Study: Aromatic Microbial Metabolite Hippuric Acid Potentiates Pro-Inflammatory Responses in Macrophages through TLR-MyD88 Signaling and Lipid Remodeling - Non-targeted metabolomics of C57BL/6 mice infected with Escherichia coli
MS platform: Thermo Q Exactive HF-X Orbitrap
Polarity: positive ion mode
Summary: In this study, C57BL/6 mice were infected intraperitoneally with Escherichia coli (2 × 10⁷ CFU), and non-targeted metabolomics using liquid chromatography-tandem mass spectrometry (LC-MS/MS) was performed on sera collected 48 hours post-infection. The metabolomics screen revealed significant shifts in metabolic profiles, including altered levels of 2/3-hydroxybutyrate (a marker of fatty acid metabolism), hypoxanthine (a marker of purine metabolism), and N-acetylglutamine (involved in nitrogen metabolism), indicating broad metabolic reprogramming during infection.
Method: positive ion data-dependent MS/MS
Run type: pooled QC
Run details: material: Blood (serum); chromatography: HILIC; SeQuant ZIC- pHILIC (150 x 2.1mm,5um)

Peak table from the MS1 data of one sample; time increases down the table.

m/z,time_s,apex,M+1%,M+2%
206.0485,524,1.0e6,-,-
57.5232,524,7.5e5,-,-
231.0930,524,6.9e5,-,-
387.0361,524,6.7e5,-,-
389.1801,524,4.4e5,-,-
132.5191,525,2.0e6,-,-
204.0871,525,1.2e6,-,-
198.1240,525,5.8e5,-,-
245.1070,526,2.6e6,-,-
114.0552,526,1.0e6,-,-
244.0755,527,9.0e5,-,-
184.0906,527,7.0e5,-,-
407.0762,527,5.8e5,-,-
362.0053,527,4.6e5,-,-
458.1679,527,2.1e6,-,-
215.0700,527,2.1e6,-,-
261.1019,527,1.2e6,-,-
72.0554,527,9.4e5,-,-
374.0924,527,8.4e5,-,-
57.5236,527,6.4e5,-,-
115.0757,527,6.1e5,-,-
94.0623,528,5.7e6,-,-
204.0564,528,2.6e6,-,-
361.1656,528,7.5e5,-,-
90.0622,528,5.5e5,-,-
343.1649,529,1.5e6,-,-
252.0782,529,7.7e5,-,-
132.5197,530,7.1e6,-,-
131.6370,530,6.6e6,-,-
72.0556,530,1.7e6,-,-
311.1241,530,3.5e6,-,-
130.1594,530,2.6e6,-,-
115.0505,530,1.8e6,-,-
245.0832,530,9.9e5,-,-
469.0796,530,9.4e5,-,-
457.1704,530,6.8e5,-,-
129.0662,531,6.1e6,-,-
87.0790,531,1.8e6,-,-
128.0710,531,6.1e5,-,-
390.1059,532,1.4e6,-,-
64.0161,532,7.5e5,-,-
57.0449,532,7.4e5,-,-
307.0266,532,2.8e6,-,-
174.0878,532,9.9e5,-,-
131.3061,532,5.1e5,-,-
132.0854,533,7.1e6,-,-
391.1022,533,5.6e6,16,-
383.1164,533,5.0e6,11,-
149.1175,533,9.3e5,-,-
50.7626,533,5.6e5,-,-
261.1449,534,1.9e6,-,-
132.0498,534,1.0e6,-,-
234.0775,535,3.2e6,-,-
112.0231,535,5.3e5,-,-
281.0303,535,1.6e6,-,-
385.0041,535,1.1e6,-,-
295.0964,535,4.8e5,-,-
191.1030,536,2.3e6,-,-
115.0757,536,6.5e5,-,-
132.1049,536,6.5e5,-,-
127.1122,536,4.7e5,-,-
219.0980,537,6.8e6,9,-
189.1238,537,3.0e6,-,-
712.8315,537,2.6e6,59,-
217.1300,537,2.2e6,-,-
288.0752,537,1.8e6,-,-
315.1588,537,3.7e5,-,-
310.0572,538,5.4e5,-,-
102.0916,538,4.3e5,-,-
257.1534,538,3.6e5,-,-
391.2847,538,3.4e5,-,-
338.3422,539,1.5e6,-,-
147.0618,539,1.2e6,-,-
348.0905,539,7.0e5,-,-
339.3454,539,6.5e5,-,-
419.3161,539,6.4e5,-,-
212.0893,539,5.6e5,-,-
617.1810,539,4.5e5,-,-
329.0055,539,4.5e5,-,-
156.1386,539,3.2e5,-,-
308.0916,540,4.7e5,-,-
163.0757,540,3.7e5,-,-
101.1077,541,3.6e5,-,-
168.0693,541,3.1e5,-,-
326.1085,542,1.4e6,-,-
213.0947,542,5.7e5,-,-
141.0914,542,4.3e5,-,-
327.0085,542,3.6e5,-,-
183.1020,542,3.1e5,-,-
147.0619,543,4.3e6,-,-
290.0874,543,1.0e6,-,-
218.1107,543,5.1e5,-,-
215.0946,543,4.8e5,-,-
95.0130,543,4.1e5,-,-
185.0328,544,1.6e6,-,-
269.1152,544,9.4e5,-,-
130.0471,545,3.9e6,-,-
190.0714,545,2.7e6,-,-
191.0407,545,9.0e5,-,-
112.0872,545,6.2e5,-,-
107.0607,545,5.6e5,-,-
315.1278,546,1.6e6,-,-
244.0231,546,1.0e6,-,-
56.0497,546,9.1e5,-,-
371.0477,546,8.6e5,-,-
215.1646,546,4.7e5,-,-
246.0184,546,4.3e5,-,-
119.0899,546,3.7e5,-,-
147.5967,546,3.0e6,-,-
146.5595,546,2.7e6,-,-
131.0473,546,2.5e6,-,-
80.0497,546,2.5e6,-,-
85.0286,546,2.0e6,-,-
349.0656,546,1.9e6,-,-
351.0611,546,8.6e5,-,-
129.6203,546,7.9e5,-,-
82.0654,546,7.1e5,-,-
241.1552,546,6.6e5,-,-
128.0345,546,6.1e5,-,-
100.0396,546,5.6e5,-,-
495.1351,546,5.5e5,-,-
112.0396,547,9.4e5,-,-
127.0756,547,4.4e5,-,-
130.0623,548,2.4e6,-,-
358.1646,548,2.2e6,-,-
170.0621,548,1.1e6,-,-
130.4826,548,1.1e6,-,-
151.0483,548,7.6e5,-,-
225.0542,548,7.0e5,-,-
304.2486,548,6.0e5,-,-
160.1085,548,5.3e5,-,-
147.0911,549,5.3e6,-,-
129.6193,549,1.4e6,-,-
126.0553,549,1.3e6,-,-
662.3075,549,1.0e6,79,-
225.1239,549,9.5e5,-,-
85.0417,549,9.1e5,-,-
150.0843,549,8.8e5,-,-
102.0746,549,7.1e5,-,-
152.0321,549,6.6e5,-,-
180.1597,549,4.8e5,-,-
315.1154,549,4.4e5,-,-
99.0556,549,3.1e5,-,-
194.0850,550,6.9e6,-,-
146.5583,550,3.4e6,-,-
147.0832,550,3.4e6,-,-
147.5980,550,3.2e6,-,-
130.0558,550,1.4e6,-,-
145.0614,550,9.0e5,-,-
225.1319,550,5.4e5,-,-
147.0923,550,2.7e6,-,-
141.0914,550,4.8e5,-,-
85.0519,550,3.3e5,-,-
154.0746,551,5.7e6,-,-
190.1191,551,4.0e6,10,-
130.0533,551,3.3e6,-,-
173.0812,551,1.3e6,-,-
147.1093,551,5.9e5,-,-
127.0870,551,5.7e5,-,-
212.1496,551,5.4e5,-,-
149.0578,552,3.7e6,-,-
157.0612,552,7.4e5,-,-
173.0925,552,6.4e5,-,-
180.1023,552,5.8e5,-,-
89.0551,552,5.2e5,-,-
313.1763,552,3.9e5,-,-
256.1759,552,3.6e5,-,-
84.0810,552,3.4e5,-,-
133.0611,553,6.3e6,-,-
59.0607,553,3.6e6,-,-
149.0640,553,2.4e6,19,-
153.0775,553,1.5e6,-,-
136.0641,553,7.2e5,-,-
212.0894,553,6.1e5,-,-
123.1171,553,5.5e5,-,-
148.0762,553,4.3e5,-,-
308.0915,553,3.2e5,-,-
108.0447,554,3.2e5,-,-
152.1285,554,3.0e6,-,-
599.9498,554,2.9e6,-,-
600.2841,554,1.4e6,-,-
249.1085,554,1.4e6,-,-
600.6183,554,6.3e5,-,-
87.0443,555,4.0e5,-,-
147.0629,556,1.0e6,-,-
278.0809,556,6.5e5,-,-
177.0251,556,3.3e5,-,-
135.1018,557,7.4e6,6,-
90.0552,557,6.9e6,3,-
122.0815,557,5.1e6,-,-
599.6157,557,3.3e6,-,-
222.0799,557,2.2e6,9,-
155.0431,557,2.1e6,-,-
245.1137,557,5.4e5,-,-
600.9530,557,3.2e5,-,-
144.9826,558,3.3e6,-,-
124.0972,558,2.2e6,-,-
262.0385,558,4.3e5,-,-
118.0865,559,7.1e6,5,-
116.0345,559,1.2e6,-,-
